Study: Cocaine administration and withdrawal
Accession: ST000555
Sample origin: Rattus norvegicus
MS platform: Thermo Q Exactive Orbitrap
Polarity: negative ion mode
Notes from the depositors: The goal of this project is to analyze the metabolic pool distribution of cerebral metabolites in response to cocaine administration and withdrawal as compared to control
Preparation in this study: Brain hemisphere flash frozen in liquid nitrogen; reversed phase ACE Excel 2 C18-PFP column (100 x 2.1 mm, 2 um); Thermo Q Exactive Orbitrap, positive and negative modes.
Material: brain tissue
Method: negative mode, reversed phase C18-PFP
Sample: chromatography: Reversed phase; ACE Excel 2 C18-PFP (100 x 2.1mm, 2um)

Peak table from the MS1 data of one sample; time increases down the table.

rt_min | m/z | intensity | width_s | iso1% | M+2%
3.88 | 609.9 | 3.6e4 | 2 | 20 | -
3.88 | 570.4 | 1.3e4 | 3 | 24 | 20
3.88 | 599.1 | 8.2e3 | 3 | - | -
3.88 | 363.2 | 7.2e3 | 2 | - | -
3.88 | 312.2 | 6.7e3 | 2 | - | -
3.88 | 317.2 | 6.4e3 | 2 | - | -
3.88 | 346.1 | 2.0e4 | 2 | 25 | -
3.88 | 808.2 | 6.0e3 | 2 | - | -
3.89 | 813.3 | 2.9e4 | 3 | - | -
3.89 | 477.4 | 2.7e4 | 2 | 30 | -
3.89 | 650.6 | 2.1e4 | 2 | - | -
3.89 | 809.2 | 7.6e3 | 6 | - | -
3.89 | 499.2 | 5.9e3 | 3 | - | -
3.90 | 795.5 | 1.9e4 | 2 | - | -
3.90 | 698.0 | 1.6e4 | 2 | - | -
3.90 | 430.4 | 1.6e4 | 2 | 31 | 12
3.90 | 930.8 | 1.3e4 | 2 | 44 | -
3.90 | 813.7 | 1.2e4 | 3 | - | -
3.90 | 995.4 | 7.5e3 | 2 | 73 | -
3.90 | 885.2 | 6.4e3 | 1 | - | -
3.92 | 250.8 | 1.2e4 | 2 | - | -
3.92 | 350.3 | 9.0e3 | 2 | - | -
3.92 | 592.6 | 1.4e4 | 3 | - | -
3.92 | 373.3 | 1.1e4 | 3 | 32 | -
3.92 | 720.8 | 1.1e4 | 3 | - | -
3.92 | 585.5 | 6.5e3 | 5 | - | -
3.92 | 614.5 | 5.7e3 | 3 | - | -
3.93 | 863.7 | 2.6e4 | 3 | 74 | -
3.93 | 809.7 | 1.5e4 | 3 | - | -
3.93 | 781.6 | 9.0e3 | 3 | 78 | -
3.93 | 517.9 | 8.2e3 | 1 | - | -
3.93 | 593.1 | 8.1e3 | 2 | - | -
3.93 | 150.0 | 7.7e3 | 2 | - | -
3.93 | 692.6 | 6.1e3 | 2 | 51 | -
3.93 | 897.5 | 6.0e3 | 3 | - | -
3.94 | 586.2 | 2.3e4 | 3 | - | -
3.94 | 639.4 | 1.7e4 | 2 | - | -
3.94 | 758.8 | 1.2e4 | 4 | - | -
3.95 | 852.5 | 1.8e4 | 2 | - | -
3.95 | 197.1 | 8.2e3 | 4 | - | -
3.95 | 810.1 | 6.8e3 | 6 | - | -
3.95 | 982.2 | 6.2e3 | 4 | - | -
3.96 | 544.1 | 3.5e4 | 4 | - | -
3.96 | 731.4 | 1.9e4 | 4 | - | -
3.96 | 969.1 | 6.0e3 | 4 | - | -
3.97 | 980.8 | 2.4e4 | 2 | - | -
3.97 | 975.4 | 2.2e4 | 3 | - | -
3.97 | 849.4 | 1.0e4 | 3 | 58 | -
3.97 | 554.1 | 6.5e3 | 2 | - | -
3.97 | 974.8 | 2.8e4 | 2 | - | -
3.97 | 265.0 | 1.8e4 | 2 | 18 | -
3.97 | 629.5 | 5.9e3 | 3 | - | -
3.98 | 584.6 | 1.3e4 | 3 | - | -
3.99 | 242.2 | 1.5e4 | 3 | 24 | -
3.99 | 274.1 | 1.3e4 | 2 | 28 | -
4.00 | 298.3 | 9.7e3 | 2 | - | -
4.01 | 444.3 | 1.5e4 | 2 | 40 | 14
4.01 | 895.7 | 1.1e4 | 1 | - | -
4.01 | 834.2 | 8.3e3 | 1 | 25 | -
4.01 | 862.9 | 1.4e4 | 2 | - | -
4.01 | 647.1 | 9.2e3 | 2 | - | -
4.01 | 959.1 | 9.1e3 | 3 | - | -
4.02 | 791.3 | 9.0e3 | 2 | - | -
4.02 | 333.2 | 8.1e3 | 2 | 37 | -
4.02 | 850.2 | 7.4e3 | 3 | 50 | -
4.02 | 896.4 | 7.0e3 | 4 | - | -
4.02 | 697.7 | 5.9e3 | 2 | - | -
4.03 | 392.3 | 2.1e4 | 2 | 37 | -
4.03 | 806.6 | 1.3e4 | 2 | - | -
4.04 | 766.3 | 4.1e4 | 2 | - | -
4.04 | 574.5 | 2.9e4 | 3 | - | -
4.04 | 930.5 | 1.3e4 | 3 | 58 | -
4.04 | 282.2 | 6.5e3 | 2 | - | -
4.05 | 883.6 | 1.6e4 | 4 | 46 | 14
4.05 | 807.0 | 9.8e3 | 4 | - | -
4.05 | 313.2 | 7.8e3 | 2 | - | -
4.05 | 781.1 | 6.2e3 | 2 | - | -
4.05 | 792.3 | 6.1e3 | 2 | - | -
4.05 | 332.2 | 2.7e4 | 4 | - | -
4.05 | 442.3 | 1.9e4 | 2 | 26 | -
4.05 | 757.7 | 1.8e4 | 3 | 27 | -
4.05 | 794.5 | 9.1e3 | 3 | - | -
4.05 | 567.9 | 9.1e3 | 2 | - | -
4.06 | 940.4 | 1.6e4 | 3 | 44 | 26
4.06 | 825.5 | 7.0e3 | 3 | - | -
4.07 | 845.3 | 9.0e3 | 2 | 54 | -
4.07 | 627.3 | 7.9e3 | 2 | - | -
4.08 | 253.1 | 1.1e4 | 3 | - | -
4.08 | 166.9 | 8.2e3 | 2 | - | -
4.08 | 715.1 | 7.9e3 | 2 | - | -
4.08 | 204.1 | 7.1e3 | 2 | - | -
4.08 | 917.6 | 6.5e3 | 2 | 58 | -
4.08 | 754.4 | 9.1e3 | 2 | 72 | -
4.08 | 565.6 | 9.0e3 | 2 | - | -
4.08 | 978.5 | 5.7e3 | 5 | - | -
4.08 | 587.1 | 5.6e3 | 6 | - | -
4.09 | 155.2 | 1.6e4 | 2 | - | -
4.09 | 738.6 | 7.7e3 | 2 | 24 | -
4.10 | 271.3 | 1.4e4 | 2 | - | -
4.11 | 706.1 | 1.1e4 | 2 | - | -
4.11 | 614.8 | 1.1e4 | 3 | - | -
4.11 | 984.5 | 9.7e3 | 3 | - | -
4.11 | 458.3 | 9.3e3 | 3 | 32 | -
4.11 | 571.3 | 7.2e3 | 2 | - | -
4.11 | 828.6 | 6.5e3 | 4 | - | -
4.11 | 987.9 | 5.6e3 | 4 | - | -
4.11 | 531.3 | 3.0e4 | 2 | 37 | 22
4.11 | 401.3 | 1.9e4 | 2 | 14 | -
4.11 | 321.1 | 1.2e4 | 2 | 19 | -
4.11 | 200.1 | 9.8e3 | 2 | - | -
4.11 | 592.9 | 7.1e3 | 2 | - | -
4.11 | 637.2 | 6.2e3 | 2 | - | -
4.13 | 274.2 | 2.2e4 | 2 | 15 | -
4.13 | 838.8 | 1.7e4 | 3 | 18 | -
4.13 | 143.1 | 1.6e4 | 3 | - | -
4.13 | 442.4 | 1.1e4 | 2 | - | -
4.13 | 770.9 | 6.5e3 | 3 | - | -
4.14 | 700.5 | 3.0e4 | 2 | - | -
4.14 | 594.3 | 2.9e4 | 2 | 39 | -
4.14 | 906.6 | 1.5e4 | 2 | - | -
4.14 | 141.1 | 1.4e4 | 2 | - | -
4.14 | 616.3 | 8.3e3 | 2 | - | -
4.14 | 305.2 | 6.4e3 | 2 | - | -
4.14 | 443.4 | 5.9e3 | 2 | - | -
4.14 | 767.5 | 5.6e3 | 3 | - | -
4.15 | 681.5 | 1.4e4 | 2 | 49 | 22
4.15 | 294.3 | 9.3e3 | 2 | - | -
4.15 | 905.7 | 5.8e3 | 3 | - | -
4.15 | 768.3 | 1.6e4 | 3 | 40 | -
4.15 | 949.9 | 7.4e3 | 3 | - | -
4.16 | 410.3 | 2.0e4 | 3 | 26 | -
4.16 | 749.3 | 7.3e3 | 3 | - | -
4.16 | 576.1 | 7.2e3 | 2 | - | -
4.17 | 127.1 | 9.0e3 | 2 | - | -
4.17 | 253.1 | 8.9e3 | 2 | - | -
4.18 | 466.3 | 1.4e4 | 2 | 42 | -
4.18 | 549.6 | 7.0e3 | 2 | - | -
4.18 | 250.7 | 1.1e4 | 6 | - | -
4.18 | 589.4 | 8.7e3 | 2 | 51 | 22
4.18 | 528.4 | 7.3e3 | 3 | - | -
4.18 | 502.3 | 5.8e3 | 2 | - | -
4.19 | 314.3 | 1.4e4 | 2 | - | -
4.19 | 791.3 | 1.3e4 | 3 | - | -
4.21 | 471.4 | 3.3e4 | 3 | 29 | 10
4.21 | 411.3 | 7.3e3 | 2 | - | -
4.22 | 385.1 | 1.8e4 | 2 | 32 | 24
4.22 | 257.3 | 1.0e4 | 2 | - | -
4.22 | 493.3 | 8.9e3 | 4 | 47 | -
4.22 | 468.4 | 9.7e3 | 2 | - | -
4.23 | 307.2 | 5.6e3 | 2 | - | -
4.24 | 436.4 | 8.9e3 | 3 | 42 | -
4.24 | 495.3 | 6.5e3 | 3 | - | -
4.24 | 297.1 | 6.4e3 | 2 | - | -
4.25 | 414.4 | 4.3e4 | 3 | 30 | -
4.25 | 224.1 | 8.9e3 | 2 | - | -
4.25 | 720.1 | 7.4e3 | 2 | - | -
4.25 | 206.8 | 6.0e3 | 6 | 24 | -
4.25 | 804.0 | 3.3e4 | 2 | - | -
4.25 | 676.6 | 6.9e3 | 4 | - | -
4.26 | 804.7 | 2.6e4 | 4 | - | -
4.26 | 602.7 | 2.0e4 | 3 | 22 | -
4.26 | 676.9 | 9.1e3 | 2 | - | -
4.27 | 413.2 | 1.4e4 | 2 | - | -
4.28 | 986.8 | 1.0e4 | 4 | - | -
4.28 | 215.2 | 6.0e3 | 3 | - | -
4.29 | 357.3 | 3.5e4 | 2 | 23 | -
4.29 | 281.2 | 1.8e4 | 3 | 22 | -
4.29 | 431.3 | 1.6e4 | 2 | 21 | -
4.29 | 379.3 | 5.7e3 | 3 | - | -
4.31 | 549.5 | 3.5e4 | 2 | 33 | -
4.31 | 274.2 | 6.7e3 | 3 | 27 | -
4.31 | 571.3 | 6.7e3 | 2 | 54 | -
4.31 | 502.2 | 5.8e3 | 2 | - | -
4.32 | 471.3 | 9.0e3 | 2 | - | -
4.32 | 347.3 | 7.6e3 | 2 | - | -
4.32 | 811.5 | 7.3e3 | 4 | 28 | -
4.32 | 299.2 | 6.5e3 | 2 | - | -
4.33 | 487.3 | 1.3e4 | 2 | 42 | 30
4.33 | 404.3 | 7.1e3 | 2 | - | -
4.34 | 414.3 | 1.3e4 | 4 | - | -
4.34 | 314.1 | 1.1e4 | 2 | - | -
4.34 | 423.3 | 1.0e4 | 3 | - | -
4.34 | 397.2 | 5.6e3 | 5 | - | -
4.37 | 745.1 | 1.9e4 | 4 | - | -
4.37 | 329.3 | 6.2e3 | 3 | - | -
4.37 | 345.1 | 6.1e3 | 3 | - | -
4.37 | 226.2 | 1.2e4 | 2 | - | -
4.37 | 410.3 | 8.7e3 | 4 | - | -
4.38 | 252.1 | 1.1e4 | 3 | - | -
4.38 | 351.2 | 1.1e4 | 2 | 23 | -
4.38 | 242.2 | 9.9e3 | 2 | - | -
4.39 | 229.0 | 1.6e4 | 3 | 11 | -
4.40 | 142.2 | 4.4e4 | 2 | - | -
4.40 | 391.0 | 1.4e4 | 3 | - | -
4.40 | 206.2 | 9.6e3 | 2 | - | -
4.40 | 496.7 | 7.7e3 | 2 | - | -
4.40 | 357.4 | 6.3e3 | 2 | - | -
4.40 | 519.1 | 5.9e3 | 3 | - | -
4.40 | 307.2 | 3.5e4 | 2 | 21 | -
4.40 | 413.2 | 1.2e4 | 3 | - | -
